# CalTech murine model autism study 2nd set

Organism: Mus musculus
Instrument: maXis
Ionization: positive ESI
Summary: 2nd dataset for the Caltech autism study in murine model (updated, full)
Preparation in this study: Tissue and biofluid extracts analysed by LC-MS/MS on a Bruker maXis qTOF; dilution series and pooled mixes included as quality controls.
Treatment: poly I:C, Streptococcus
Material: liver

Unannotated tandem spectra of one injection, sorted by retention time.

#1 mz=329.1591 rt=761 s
145.086, 21; 168.118, 14; 225.094, 12; 235.900, 16; 240.882, 20; 262.893, 17; 263.893, 17; 271.096, 15; 281.902, 23; 285.989, 14; 307.996, 19; 319.009, 15; 327.338, 15; 329.160, 100

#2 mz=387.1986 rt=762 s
184.901, 7; 224.841, 10; 284.799, 9; 304.113, 8; 305.986, 7; 339.343, 9; 340.343, 10; 340.759, 8; 345.015, 7; 345.274, 7; 385.260, 52; 385.295, 16; 385.378, 8; 387.201, 100

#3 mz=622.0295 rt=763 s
132.987, 3; 145.094, 2; 185.950, 2; 190.903, 3; 206.968, 2; 245.932, 4; 287.950, 2; 455.990, 3; 540.007, 7; 573.370, 2; 619.282, 2; 619.371, 21; 620.370, 10; 622.030, 100

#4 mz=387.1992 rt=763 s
82.943, 11; 217.058, 16; 233.060, 12; 300.831, 12; 322.791, 10; 339.344, 13; 341.187, 16; 352.284, 12; 361.962, 18; 385.111, 10; 385.174, 18; 385.256, 47; 385.293, 29; 387.199, 100

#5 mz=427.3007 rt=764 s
90.977, 12; 115.963, 6; 127.023, 9; 140.961, 8; 158.974, 9; 284.812, 11; 285.129, 6; 294.068, 7; 300.016, 7; 302.817, 7; 357.812, 7; 378.832, 7; 425.172, 8; 427.305, 100

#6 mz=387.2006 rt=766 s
117.979, 8; 122.097, 7; 127.975, 7; 159.981, 10; 219.060, 7; 317.901, 8; 322.318, 8; 329.024, 9; 341.191, 14; 344.743, 8; 385.208, 12; 385.255, 38; 385.295, 12; 387.200, 100

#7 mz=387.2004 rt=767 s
82.947, 5; 119.958, 6; 135.003, 6; 157.080, 6; 177.053, 5; 241.108, 7; 254.959, 5; 341.117, 6; 344.837, 11; 349.170, 6; 380.829, 6; 385.255, 39; 385.292, 27; 387.199, 100

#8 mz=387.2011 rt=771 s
92.979, 9; 107.084, 9; 117.970, 7; 142.976, 7; 161.965, 6; 184.893, 12; 223.068, 9; 279.790, 9; 329.319, 14; 341.192, 11; 385.208, 7; 385.260, 31; 385.298, 24; 387.197, 100

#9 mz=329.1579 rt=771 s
85.103, 14; 90.969, 14; 123.029, 10; 135.001, 12; 158.965, 10; 190.898, 11; 210.936, 12; 262.891, 10; 263.893, 23; 281.902, 20; 285.186, 13; 305.679, 33; 327.170, 41; 329.157, 100

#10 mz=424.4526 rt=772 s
83.086, 3; 90.975, 2; 172.165, 3; 179.149, 2; 196.868, 2; 200.199, 2; 231.099, 2; 244.264, 2; 255.088, 2; 340.353, 2; 365.124, 2; 377.324, 2; 407.332, 2; 424.452, 100

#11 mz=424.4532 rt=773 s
116.110, 3; 121.103, 3; 172.171, 3; 184.891, 3; 260.833, 6; 278.079, 3; 284.813, 4; 299.874, 3; 306.941, 3; 368.978, 3; 378.306, 3; 380.315, 4; 401.980, 3; 424.453, 100

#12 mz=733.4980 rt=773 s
87.045, 16; 160.055, 3; 508.988, 3; 519.620, 3; 683.946, 3; 704.964, 3; 710.489, 6; 710.974, 5; 712.482, 4; 722.726, 3; 730.485, 6; 731.020, 12; 731.514, 10; 733.495, 100

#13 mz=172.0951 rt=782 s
87.091, 10; 133.990, 11; 166.955, 5; 172.094, 100

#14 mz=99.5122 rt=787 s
97.009, 94; 97.511, 17; 98.005, 29; 99.515, 100

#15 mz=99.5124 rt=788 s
74.938, 6; 76.934, 8; 88.006, 26; 97.009, 100; 98.004, 13

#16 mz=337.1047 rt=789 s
111.079, 11; 148.935, 12; 182.882, 12; 197.078, 10; 199.167, 10; 200.951, 11; 218.914, 11; 219.018, 10; 256.835, 10; 294.899, 10; 308.859, 15; 308.895, 11; 321.314, 10; 337.109, 100

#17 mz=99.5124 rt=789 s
88.004, 25; 88.015, 20; 97.008, 100; 98.008, 14

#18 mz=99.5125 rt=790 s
88.002, 49; 96.994, 36; 97.010, 100

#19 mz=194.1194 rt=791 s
135.046, 7; 141.052, 7; 169.954, 8; 176.147, 11; 188.962, 8; 194.118, 100

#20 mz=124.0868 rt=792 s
115.963, 5; 116.969, 4; 124.089, 100

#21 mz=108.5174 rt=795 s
87.003, 8; 88.004, 16; 95.994, 8; 97.010, 19; 97.949, 6; 98.013, 100; 98.926, 4; 100.013, 7; 105.017, 6

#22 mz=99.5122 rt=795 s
78.998, 6; 83.994, 4; 88.004, 23; 97.010, 100; 98.009, 7

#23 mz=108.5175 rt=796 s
81.032, 6; 87.007, 12; 88.004, 14; 89.948, 5; 94.015, 10; 97.012, 17; 98.013, 100; 100.014, 7; 106.015, 7; 106.987, 6; 107.003, 7

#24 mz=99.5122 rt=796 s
82.937, 13; 88.004, 39; 88.062, 7; 89.003, 7; 96.006, 6; 97.008, 100; 98.007, 40

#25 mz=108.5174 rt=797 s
82.008, 6; 85.005, 14; 87.004, 14; 88.003, 9; 89.008, 7; 96.005, 7; 97.007, 8; 97.946, 6; 98.013, 100; 98.949, 3; 101.939, 8; 106.013, 14

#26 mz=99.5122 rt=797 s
76.932, 2; 78.997, 10; 87.005, 3; 88.005, 48; 89.003, 10; 92.946, 4; 96.007, 2; 97.010, 100; 98.008, 21

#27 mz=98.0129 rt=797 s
74.937, 21; 84.003, 20; 88.001, 99; 95.011, 21; 96.010, 25; 98.011, 100

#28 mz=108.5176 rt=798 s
87.003, 9; 88.942, 12; 96.008, 36; 97.008, 18; 98.014, 100; 100.934, 6; 106.015, 15; 107.016, 6

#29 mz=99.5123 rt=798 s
79.996, 10; 88.004, 53; 89.002, 6; 97.010, 100; 98.006, 16

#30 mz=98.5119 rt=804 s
77.996, 19; 78.999, 14; 86.007, 14; 86.979, 15; 87.004, 100; 87.022, 15; 87.072, 8; 88.008, 12; 88.084, 17; 88.896, 9; 92.935, 11; 96.010, 69; 97.009, 97

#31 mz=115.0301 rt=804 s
74.938, 81; 90.948, 100; 91.943, 17; 92.950, 41; 93.023, 28; 96.015, 31; 97.966, 17; 100.004, 32; 100.944, 19; 101.015, 27; 108.957, 22; 115.031, 43

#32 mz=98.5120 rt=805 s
87.004, 71; 88.005, 20; 88.999, 29; 90.944, 15; 96.008, 100; 97.011, 31

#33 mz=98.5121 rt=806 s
77.986, 8; 86.006, 8; 87.003, 100; 88.005, 14; 96.007, 92; 97.010, 30

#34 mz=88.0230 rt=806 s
84.003, 100

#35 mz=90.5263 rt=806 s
77.999, 73; 87.004, 100; 88.023, 54

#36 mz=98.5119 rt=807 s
74.975, 6; 77.998, 4; 79.001, 8; 87.004, 100; 88.119, 4; 89.951, 4; 90.945, 6; 96.009, 38; 97.008, 15

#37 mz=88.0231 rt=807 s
87.004, 100

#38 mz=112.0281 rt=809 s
79.019, 9; 84.015, 13; 88.004, 13; 88.024, 13; 93.020, 38; 97.009, 13; 98.008, 16; 99.020, 18; 101.011, 7; 106.013, 24; 107.012, 6; 109.018, 10; 110.018, 9; 112.029, 100

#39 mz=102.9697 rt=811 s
77.018, 3; 79.018, 23; 79.105, 1; 81.015, 3; 88.023, 100; 89.026, 3; 91.031, 3; 97.028, 45; 100.034, 14; 102.969, 1

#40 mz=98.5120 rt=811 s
77.997, 8; 84.016, 4; 86.006, 4; 87.004, 67; 88.022, 3; 88.038, 2; 90.948, 9; 96.009, 100

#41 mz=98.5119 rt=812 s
77.998, 10; 82.993, 2; 86.006, 3; 87.004, 100; 88.004, 3; 88.021, 4; 89.939, 3; 95.012, 6; 96.009, 83; 96.039, 2; 96.107, 3; 97.010, 10

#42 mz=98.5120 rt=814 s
76.999, 3; 77.999, 11; 86.006, 4; 86.930, 3; 86.952, 2; 87.004, 100; 87.045, 3; 87.098, 3; 88.022, 3; 90.947, 6; 95.009, 6; 96.010, 85; 96.082, 2; 97.010, 8

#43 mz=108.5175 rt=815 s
77.996, 4; 86.007, 9; 87.004, 100; 90.944, 2; 95.013, 3; 96.010, 73; 97.012, 3; 98.017, 4; 99.013, 8; 99.944, 4; 102.027, 2; 104.023, 2; 105.015, 8; 106.016, 2

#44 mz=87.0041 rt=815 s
75.007, 60; 84.014, 100; 87.001, 60

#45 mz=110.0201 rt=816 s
77.999, 8; 87.004, 100; 87.077, 1; 90.949, 2; 95.010, 3; 96.009, 79; 97.010, 5; 98.013, 13; 99.014, 15; 99.948, 6; 105.014, 2; 106.015, 4; 108.013, 1; 110.020, 9

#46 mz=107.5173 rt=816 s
75.010, 5; 84.014, 24; 86.006, 22; 87.005, 6; 88.948, 3; 90.901, 3; 90.948, 6; 93.020, 100; 95.014, 17; 99.011, 6; 102.022, 7; 103.029, 8

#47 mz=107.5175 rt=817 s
84.017, 14; 84.042, 11; 84.961, 6; 86.006, 40; 86.993, 7; 87.004, 7; 88.016, 10; 93.021, 100; 95.011, 15; 96.008, 20; 98.016, 10; 102.018, 9; 104.015, 9; 105.028, 10

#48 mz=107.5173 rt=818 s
82.979, 8; 84.015, 19; 86.004, 65; 86.970, 8; 87.004, 34; 90.950, 5; 93.021, 100; 95.011, 30; 99.946, 12; 100.992, 19; 104.884, 6; 105.030, 34

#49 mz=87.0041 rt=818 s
84.012, 100; 85.497, 49

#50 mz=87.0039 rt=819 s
75.008, 33; 84.014, 100; 87.006, 85

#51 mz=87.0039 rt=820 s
75.009, 57; 84.013, 38; 87.006, 100

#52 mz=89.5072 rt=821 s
86.007, 4; 86.979, 2; 87.004, 100; 87.083, 1; 88.001, 1

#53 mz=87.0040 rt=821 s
75.011, 53; 77.999, 58; 84.016, 100; 87.005, 89

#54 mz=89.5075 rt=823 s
77.985, 1; 77.998, 6; 79.015, 1; 82.994, 1; 87.004, 100

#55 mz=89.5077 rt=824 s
77.999, 7; 78.061, 2; 82.995, 2; 86.006, 6; 87.004, 100; 87.068, 2; 87.101, 1

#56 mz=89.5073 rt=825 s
78.001, 3; 81.938, 1; 86.007, 4; 86.878, 2; 87.004, 100; 87.083, 2; 88.006, 2

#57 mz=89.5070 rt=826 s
77.999, 5; 82.995, 2; 86.007, 2; 87.004, 100; 88.002, 2

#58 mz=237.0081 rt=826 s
131.004, 19; 133.969, 19; 149.012, 46; 150.991, 22; 164.981, 100; 165.989, 35; 175.971, 20; 177.006, 27; 177.991, 69; 194.977, 54; 195.014, 45; 212.990, 22; 213.925, 39; 224.947, 30

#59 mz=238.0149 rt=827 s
110.974, 17; 115.954, 17; 146.972, 25; 159.972, 27; 163.974, 27; 164.984, 100; 166.991, 20; 177.011, 38; 177.997, 28; 190.995, 21; 195.013, 23; 208.006, 42; 209.016, 20; 213.924, 26

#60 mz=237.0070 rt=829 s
131.003, 13; 132.955, 20; 136.978, 14; 145.967, 17; 162.989, 14; 164.984, 100; 177.004, 18; 177.994, 33; 190.990, 13; 193.000, 14; 194.980, 18; 195.018, 27; 207.967, 12; 209.042, 12
